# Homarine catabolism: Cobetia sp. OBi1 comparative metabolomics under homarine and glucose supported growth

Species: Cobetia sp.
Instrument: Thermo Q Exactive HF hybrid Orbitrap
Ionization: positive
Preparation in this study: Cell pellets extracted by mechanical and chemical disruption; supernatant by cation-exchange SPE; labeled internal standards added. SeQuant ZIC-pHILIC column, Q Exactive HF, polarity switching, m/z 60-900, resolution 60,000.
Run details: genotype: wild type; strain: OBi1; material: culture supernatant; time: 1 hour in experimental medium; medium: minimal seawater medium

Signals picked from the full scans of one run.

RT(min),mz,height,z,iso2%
14.05,465.927,7.2e4,-,-
14.05,252.977,7.0e4,-,-
14.05,218.975,7.0e4,-,-
14.05,363.016,6.0e4,-,-
14.05,367.971,3.7e4,-,-
14.05,230.995,3.6e4,-,-
14.05,597.960,3.3e4,-,-
14.05,467.915,3.1e4,-,-
14.05,580.920,2.9e4,-,-
14.05,323.057,2.4e4,-,-
14.05,130.061,1.8e4,-,-
14.06,71.061,1.3e5,-,-
14.06,470.882,4.1e4,-,-
14.06,478.010,3.6e4,-,-
14.06,596.898,2.7e4,-,-
14.06,582.911,2.1e4,-,-
14.08,244.024,2.0e5,1,-
14.08,202.997,9.5e4,1,18
14.08,481.904,4.3e4,-,-
14.08,482.966,3.2e4,-,-
14.08,179.010,2.6e4,-,-
14.08,685.832,1.8e4,-,-
14.09,391.959,5.6e4,-,-
14.09,695.914,2.5e4,-,-
14.09,486.859,2.1e4,-,-
14.11,455.844,4.4e4,-,-
14.11,276.965,4.1e4,-,-
14.11,372.927,2.4e4,-,-
14.11,186.055,2.4e4,-,-
14.11,475.837,2.1e4,-,-
14.11,187.127,1.9e4,-,-
14.11,585.876,1.8e4,-,-
14.12,260.002,1.5e5,-,-
14.12,317.991,4.1e4,-,-
14.12,396.914,3.9e4,-,-
14.12,98.985,2.0e4,-,-
14.12,407.936,1.9e4,-,-
14.14,333.969,5.0e4,-,-
14.14,412.891,2.2e4,-,-
14.15,158.913,2.2e4,-,-
